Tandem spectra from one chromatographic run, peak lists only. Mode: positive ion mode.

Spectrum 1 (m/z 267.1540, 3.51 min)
93.0679 3
97.0660 3
125.0203 3
133.1034 2
149.0550 2
177.1015 2
181.1648 4
183.0586 1
183.0854 3
187.1032 3
189.1157 3
203.1353 1
207.1437 3
209.0758 2
209.1109 3
215.0111 3
221.1297 2
227.1776 2
233.1554 1
245.0983 2
249.1038 2
249.1491 6
251.1584 1
264.7690 2
265.1302 1
267.1547 100

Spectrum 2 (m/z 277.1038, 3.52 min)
91.0396 7
99.0370 9
131.0826 6
148.0252 7
163.0996 6
167.1011 5
179.0300 4
194.1600 5
200.9534 4
201.0951 8
201.1274 7
204.1341 6
214.1780 6
217.0974 5
221.0838 5
221.1033 6
222.1510 5
226.1539 10
233.1259 5
234.0953 11
235.0874 5
235.1304 5
237.0824 7
237.1158 8
247.0913 6
257.0919 8
260.0810 8
260.1201 6
261.1550 4
261.1966 3
274.9843 3
275.1072 2
275.1581 4
275.2024 7
277.1013 100

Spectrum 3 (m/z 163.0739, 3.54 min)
104.9917 11
105.0302 17
106.0396 17
128.1312 5
146.0670 10
163.0731 100

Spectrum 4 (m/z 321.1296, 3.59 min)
89.0229 3
97.0586 2
107.0874 2
110.0703 1
123.0807 2
145.0773 4
156.1069 2
165.0309 3
171.1066 1
173.0584 3
173.0807 2
178.9994 2
179.1829 2
187.0688 2
195.0955 2
206.1122 3
207.1100 2
221.0574 2
237.0727 2
241.1012 3
249.0415 2
267.2150 2
274.1471 1
277.1334 2
282.0358 3
283.2213 3
287.1959 3
291.1352 3
303.0662 3
304.1888 2
305.1774 2
313.0879 2
319.0685 2
319.1130 13
319.2352 5
321.1293 100

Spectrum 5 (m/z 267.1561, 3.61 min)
123.0441 37
127.1007 58
137.1038 42
139.0775 42
166.1416 13
170.0933 37
189.1198 62
194.8469 18
195.1437 57
197.0071 35
197.1122 53
215.0239 35
221.0730 46
223.2180 48
229.0795 55
231.1388 45
243.0274 57
247.1273 67
249.0223 55
249.1128 58
249.1445 100
250.0968 71
253.7428 23
265.2604 39

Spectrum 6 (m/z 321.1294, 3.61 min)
107.0727 5
123.0403 6
141.0514 5
150.0581 5
159.0783 9
161.0506 5
171.0477 6
173.0881 5
179.1761 6
180.1367 6
183.0891 5
193.0509 8
195.1011 6
207.1020 5
211.0307 5
215.0228 5
221.0335 7
221.0796 6
225.1082 7
225.1357 6
233.1420 5
235.1346 5
239.0021 6
249.2328 7
252.0737 8
272.1920 5
285.0722 5
285.1010 6
287.1634 8
301.1989 7
302.2211 8
306.1866 6
319.0772 9
319.1092 12
319.1542 9
321.1296 100

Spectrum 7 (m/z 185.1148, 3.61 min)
79.0188 15
91.0457 12
95.0168 23
100.9712 14
105.0324 25
111.0762 26
117.0426 17
125.0612 25
127.0944 18
145.1042 32
162.0098 17
163.1183 17
166.0667 17
167.0916 12
167.1102 22
179.9816 16
181.0943 19
185.1120 100

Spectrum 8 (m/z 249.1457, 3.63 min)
123.0786 7
159.1305 2
184.0080 6
187.0750 3
189.1102 5
207.0984 5
209.1588 4
215.0292 5
221.0704 4
231.1432 5
233.1175 4
247.1228 4
249.1454 100

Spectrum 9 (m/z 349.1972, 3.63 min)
103.1215 4
113.0999 6
133.0983 4
153.0883 4
159.1022 3
161.9801 3
165.1208 4
167.0725 4
183.0871 4
195.0589 3
207.0987 4
211.1344 5
222.1140 3
244.0911 3
245.1161 7
251.0546 3
258.8888 3
293.1135 4
293.1370 3
307.1473 6
311.1792 3
312.2085 4
330.1490 3
330.1756 3
330.2334 3
331.1227 5
331.1671 3
333.2148 4
338.1415 4
347.0890 4
347.1247 8
347.1520 9
347.1869 9
347.2312 3
347.2739 5
349.1935 100

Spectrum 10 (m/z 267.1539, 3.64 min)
105.0342 4
106.0152 4
109.1057 4
121.1006 5
141.0953 5
145.1009 8
147.1169 5
149.0511 4
155.1003 4
158.1188 3
159.1358 7
161.0994 7
163.0943 5
165.0904 4
165.1197 5
174.0619 5
187.1463 4
191.0731 5
191.1129 5
191.1872 4
196.0798 4
204.0115 5
223.1365 4
228.9764 4
230.1614 5
231.0582 7
239.1375 5
245.0551 6
248.2191 5
249.1085 9
249.1551 14
249.1959 4
265.1327 5
265.1680 4
265.2324 4
267.1552 100

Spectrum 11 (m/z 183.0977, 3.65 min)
95.0497 18
95.0833 12
97.0387 5
105.0409 8
111.0452 8
123.0651 7
124.0544 6
124.1344 4
125.0450 7
131.9667 10
136.0783 3
137.0998 12
137.1181 7
139.0870 5
139.1329 7
141.9449 6
143.0283 7
148.9808 5
149.0897 7
159.9495 7
159.9648 12
161.0922 4
162.0075 9
164.9616 6
165.0685 8
165.0898 6
165.1291 8
166.0851 6
167.0705 7
167.0882 6
167.1463 6
171.0962 9
177.9595 9
177.9844 9
178.9919 5
183.0976 100

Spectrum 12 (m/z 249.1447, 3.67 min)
125.0893 3
153.0524 5
161.0628 5
181.0290 5
189.1353 6
192.0502 7
197.0098 8
215.1347 5
221.9187 6
231.1018 6
233.1240 4
233.1504 10
241.0508 6
249.1430 100

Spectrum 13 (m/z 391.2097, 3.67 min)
107.0627 6
123.0508 5
135.0710 5
141.0892 5
149.0552 4
153.0544 10
155.0673 5
163.0706 5
165.0736 7
167.0270 5
167.1097 4
177.0905 7
186.1082 5
188.0495 8
203.0832 5
209.0482 5
233.0784 19
237.1194 4
237.1511 5
245.1419 6
249.1072 5
251.1229 7
261.1089 5
271.0718 5
327.1136 5
330.2183 6
333.1512 5
334.1206 4
337.1872 5
349.2005 5
373.1581 13
373.2119 4
389.1190 5
389.1581 20
389.2527 47
391.2104 100

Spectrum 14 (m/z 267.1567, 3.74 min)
97.0321 1
99.0630 6
109.0621 4
121.0478 4
121.0661 4
127.1164 5
137.1327 2
155.1761 4
165.0869 7
165.1275 4
167.1400 3
189.1371 6
191.1095 2
195.1219 4
199.0150 2
199.0733 5
201.1624 4
202.0820 4
203.1469 7
205.0942 3
207.1094 5
212.0578 3
219.0459 2
221.0988 3
231.1265 3
233.0220 6
233.1366 3
247.2487 3
249.1187 4
249.1512 10
249.1835 7
251.1204 4
251.1732 4
256.0096 5
265.1368 5
267.1553 100

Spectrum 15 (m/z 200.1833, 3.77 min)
86.1022 20
87.0992 27
116.8598 7
119.9244 7
123.1199 41
141.1280 20
163.0115 12
168.1748 23
177.9516 18
181.1055 35
182.1832 11
183.0822 28
185.1645 13
187.1023 14
187.1383 100
188.1240 22
196.1589 15
196.2047 44

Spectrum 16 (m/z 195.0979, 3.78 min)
93.0716 12
101.0618 13
109.0942 17
137.0664 16
149.1298 16
177.0937 15
179.1084 15
189.0402 9
195.0957 100

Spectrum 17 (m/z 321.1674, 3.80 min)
93.0752 7
99.0489 8
123.0474 6
123.0738 6
125.1384 6
135.0782 6
160.9870 4
165.0518 4
165.0983 10
171.9656 4
177.0894 4
199.1556 5
203.0561 6
205.0807 5
207.1376 5
209.0457 4
221.1518 4
223.0930 3
229.1104 5
239.1670 4
243.1346 8
243.1745 4
245.0683 5
259.0698 7
261.0381 7
266.0797 6
274.1393 3
275.1521 7
279.2267 4
293.1905 4
294.1566 7
305.1607 5
319.1093 4
319.1614 22
319.2123 3
321.1660 100

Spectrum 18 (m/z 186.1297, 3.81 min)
107.0829 28
123.1200 16
151.0240 14
163.1135 100
169.1280 15
182.1175 21

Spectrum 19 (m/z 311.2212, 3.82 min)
97.1009 16
123.0826 18
125.0866 49
127.0786 18
127.1094 31
141.0771 16
147.1027 19
155.1003 32
165.1269 21
166.0794 23
169.1147 32
193.1605 40
197.1142 25
202.0877 16
209.0796 19
209.1080 26
209.1212 25
210.1243 29
211.1198 19
211.1504 47
211.1681 71
212.1768 20
217.1445 17
224.0600 19
225.1545 16
257.1868 25
275.2038 39
283.0177 25
293.2029 100
294.2165 21
295.1566 23
295.1881 62
309.1711 47
309.2192 44
309.2812 17
311.2257 75

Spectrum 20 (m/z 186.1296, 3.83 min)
83.0379 17
99.0654 14
107.0484 22
149.1031 20
159.0641 21
163.1114 96
164.1212 22
167.0673 13
169.0840 19
181.1115 7
181.9535 38
182.1367 17
183.1213 13
186.1333 100

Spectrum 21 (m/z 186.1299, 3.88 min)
127.0638 38
139.0728 39
141.1287 23
143.9368 34
145.0981 24
163.1144 100
163.9537 23
179.9478 24
181.0371 29
181.1261 72

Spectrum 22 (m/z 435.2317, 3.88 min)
116.0743 12
127.1132 11
134.0923 11
135.1152 11
143.1075 13
169.0656 10
175.0475 10
195.1078 9
207.0547 11
211.0963 14
223.1762 13
233.0553 11
233.0848 14
234.1609 14
239.1245 21
265.1653 10
267.1283 9
269.0727 9
277.0806 9
337.1598 14
347.0272 9
365.1470 10
365.1894 12
366.2682 10
389.1961 11
392.1973 11
401.2065 12
401.2764 10
415.1627 13
417.2294 9
417.2592 12
433.1196 10
433.1914 16
433.2318 55
433.3274 11
435.2298 100

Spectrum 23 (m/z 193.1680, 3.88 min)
85.0689 33
107.0678 27
112.9203 10
128.0636 10
133.1106 36
134.0955 7
135.1154 32
137.0933 48
140.1093 22
163.0373 17
174.0872 21
175.1471 100
188.9559 14

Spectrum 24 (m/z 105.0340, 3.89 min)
105.0139 29
105.0340 100
105.0711 28

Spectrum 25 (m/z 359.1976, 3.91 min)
123.1062 7
131.0048 7
137.0643 9
149.0587 13
163.0749 100
163.2016 10
164.0805 19
173.1268 8
174.1331 8
175.1102 8
176.0651 10
179.0652 7
189.0863 9
196.2071 10
201.1334 9
203.1034 7
203.1508 7
207.0691 10
207.1036 7
215.1203 12
231.1502 10
235.1381 7
240.1015 10
245.1494 8
261.1094 7
279.1397 9
291.1600 7
293.1858 10
303.2265 7
305.0992 7
313.0206 7
315.1821 7
323.1116 8
333.0918 10
341.0900 9
357.2061 10

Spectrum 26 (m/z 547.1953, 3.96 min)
132.0774 5
161.0783 5
163.0790 10
167.0788 5
177.1110 7
200.0925 5
220.9662 5
231.1635 5
233.0763 14
243.1502 6
261.1100 18
274.1971 5
277.0784 5
307.1007 5
307.1364 17
307.1644 7
307.1913 9
309.1183 6
309.1573 8
309.1760 11
311.1859 7
311.2601 8
327.1886 5
333.1437 7
337.0965 100
337.1866 5
338.0980 19
339.1156 6
360.2188 6
363.2390 6
384.2515 6
399.3940 5
401.1125 5
454.1249 5
529.3788 5
545.2191 5

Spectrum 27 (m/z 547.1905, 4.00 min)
127.1027 2
233.0800 19
250.1117 2
261.1032 3
310.1538 2
330.1426 2
335.1694 3
336.9946 3
337.1023 100
338.1126 23
339.0760 2
339.1044 4
339.1280 3
339.1782 3
379.2223 2
455.3459 2
493.2552 2
512.0858 2
531.3026 2
545.2808 6

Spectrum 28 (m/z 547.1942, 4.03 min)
107.0856 13
163.0814 17
164.0845 14
213.1099 14
218.0706 14
228.2003 15
239.1290 25
261.1111 100
262.1194 17
263.1697 14
293.0692 14
295.1493 14
305.1765 20
306.1080 17
307.0845 23
307.1451 25
308.1208 16
308.1940 27
309.1639 45
309.2124 26
310.1740 14
311.1443 22
333.1378 13
335.2326 13
336.9742 15
337.0964 84
337.1667 16
338.0938 23
366.2990 13
399.3568 15
407.1754 19
413.2651 13
489.3410 14
509.3774 17
544.3335 16
545.2568 31

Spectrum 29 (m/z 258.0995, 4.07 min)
105.0330 38
109.0308 8
111.0946 7
112.9767 7
160.0925 6
160.9900 14
163.0463 9
163.0703 100
164.0287 7
164.0766 52
165.0748 17
171.0347 6
179.0042 20
191.0369 6
191.0570 11
197.0109 18
197.1481 6
198.2096 6
209.0600 13
214.9862 13
215.0270 43
216.0213 8
217.0636 6
219.0051 6
233.0197 6
237.0439 9
239.1230 10
240.1351 20
241.1195 10
253.0312 5
255.0508 9
256.2665 6
258.0970 68

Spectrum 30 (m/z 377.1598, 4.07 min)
99.0381 8
105.0336 26
140.0702 12
149.0408 9
149.0634 26
151.0250 8
160.9727 11
163.0588 12
171.0959 9
173.0410 8
178.9956 9
191.0633 10
195.0931 10
196.9964 9
215.0217 29
217.1474 9
220.0917 12
233.0871 17
235.0938 11
245.0722 9
249.0961 19
258.1003 100
267.0932 8
277.1711 9
295.0813 29
296.0952 9
297.1662 11
313.0962 22
333.1468 9
336.1130 14
340.2022 10
341.2247 8
348.1416 10
348.2087 12
375.1776 21
375.2386 15

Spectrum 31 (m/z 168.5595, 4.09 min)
84.9638 15
88.9646 15
105.0358 100
106.0239 12
107.0410 13
107.0833 17
109.0310 16
141.0405 26

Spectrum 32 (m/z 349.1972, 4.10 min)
105.9951 40
113.0322 55
126.1051 33
157.0795 39
163.0763 45
173.0898 40
175.0944 49
181.1233 39
189.1231 60
190.1175 60
194.0448 49
200.1401 33
201.0899 46
205.1265 46
207.1002 49
214.0461 44
214.1422 100
215.0175 42
215.0783 36
215.1412 45
218.1226 49
235.1707 43
253.1481 39
267.0418 34
267.1592 74
286.0580 37
288.0851 33
291.1966 40
302.0176 40
303.0714 35
325.0768 38
332.2228 46
333.1062 49
347.0871 34
347.1293 56
347.1612 99

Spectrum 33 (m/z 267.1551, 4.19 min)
123.0478 4
158.0563 2
167.0627 9
171.1123 2
181.1157 6
185.1460 3
191.0797 4
199.0131 5
205.1995 3
207.1307 5
211.1266 4
221.1361 10
231.0681 5
233.1508 4
245.0229 1
245.0624 3
247.2257 4
248.1615 3
249.1024 4
249.1534 4
251.1533 5
251.2101 2
251.2334 3
265.1821 3
265.2462 5
267.1552 100

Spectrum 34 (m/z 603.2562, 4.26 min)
93.0597 2
105.0781 2
149.0604 3
160.9985 2
163.0756 2
175.1104 2
179.1093 2
219.1393 3
223.0536 3
227.1369 4
229.1045 2
259.0981 7
261.1070 32
262.1010 3
275.0725 3
289.0576 2
289.1169 2
291.1432 2
337.1050 10
359.1511 2
363.1686 4
365.0164 2
365.1352 100
365.1929 5
365.2256 3
366.0611 3
366.1385 22
367.1512 6
367.2057 7
373.1263 2
383.1392 2
390.1658 2
551.3232 2
567.2912 4
569.2020 2
601.2941 3

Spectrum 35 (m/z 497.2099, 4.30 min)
175.1111 3
259.0931 58
260.0939 7
261.0283 2
261.1080 100
262.1130 10
317.1368 2
337.0990 2
377.1635 3
437.1823 4
497.2032 11

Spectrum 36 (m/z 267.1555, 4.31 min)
99.9827 1
109.0847 1
137.1015 3
183.1369 4
187.1120 5
197.1429 4
199.2278 4
207.1693 3
215.1718 2
216.1790 2
223.1358 3
231.0906 2
233.1755 3
234.2244 4
246.1223 6
249.1216 7
249.1903 3
251.1009 4
251.2046 3
261.0605 2
263.0721 4
265.1341 3
265.1749 4
267.1535 100

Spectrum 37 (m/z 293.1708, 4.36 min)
93.0760 8
97.0995 4
105.0370 11
109.0602 5
121.0992 14
123.0314 8
141.0558 11
141.1180 11
149.0791 12
149.0943 9
163.0970 15
175.1036 4
183.0405 8
183.0988 16
189.1145 6
191.1413 8
193.1137 10
195.0541 11
203.0067 10
207.1359 9
233.1465 15
235.0965 7
235.1308 16
256.1868 5
257.0137 5
261.0490 11
271.1591 9
275.0598 6
275.1552 3
277.1573 8
277.2200 14
287.0993 11
291.1524 7
291.2008 11
293.1694 100

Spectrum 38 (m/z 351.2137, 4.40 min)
98.0970 4
107.0898 1
135.0431 2
135.0723 2
141.0940 1
149.0470 2
151.0642 2
161.1014 2
161.1310 2
165.1328 1
180.0764 2
189.1107 1
195.0976 3
196.1255 2
207.1019 1
214.1449 2
217.0647 1
221.0981 1
231.1387 1
238.1456 1
282.1407 1
285.0875 2
289.2259 2
292.1306 1
297.2013 2
305.1508 2
313.1514 2
315.2154 1
332.2392 1
333.2103 2
334.1970 2
349.1599 5
349.1915 7
349.2481 2
349.3834 1
351.2100 100

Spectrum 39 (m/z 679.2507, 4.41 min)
91.0521 3
107.0507 3
156.1731 3
161.1053 3
163.0429 3
181.1219 3
191.1089 4
201.0921 3
230.1194 3
243.0667 3
245.1536 3
271.1807 3
296.0613 3
315.2745 3
323.0094 3
323.1877 4
335.1800 12
336.9833 3
337.1055 63
338.1143 8
339.2363 3
351.1623 3
351.2166 13
352.2069 6
353.2322 8
363.1581 4
365.1333 100
366.1407 33
367.1421 4
367.1786 4
421.1991 3
429.2328 3
437.1715 3
438.1435 3
444.1065 3
677.4042 4

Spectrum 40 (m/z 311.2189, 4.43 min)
99.0441 24
106.0216 16
107.0878 17
131.0881 15
137.1028 13
140.0645 15
149.0577 22
158.1117 71
163.0759 23
164.1229 12
165.0890 16
177.0871 12
189.1269 12
203.1505 14
207.1436 17
211.0241 13
223.1666 12
231.1650 14
231.9667 15
237.2034 26
251.1927 14
267.0783 12
267.2543 12
270.2402 13
275.1921 12
277.1721 24
280.2378 19
291.1959 16
293.1546 20
293.2098 100
293.2452 12
294.2103 14
295.2181 20
309.1118 15
309.1668 27
309.2057 24

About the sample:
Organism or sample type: Homo sapiens
Mass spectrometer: maXis
Treatment: decomposition of donor body outdoors
Material: skin swab
Extract: 80% methanol
Clinical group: deceased
Method: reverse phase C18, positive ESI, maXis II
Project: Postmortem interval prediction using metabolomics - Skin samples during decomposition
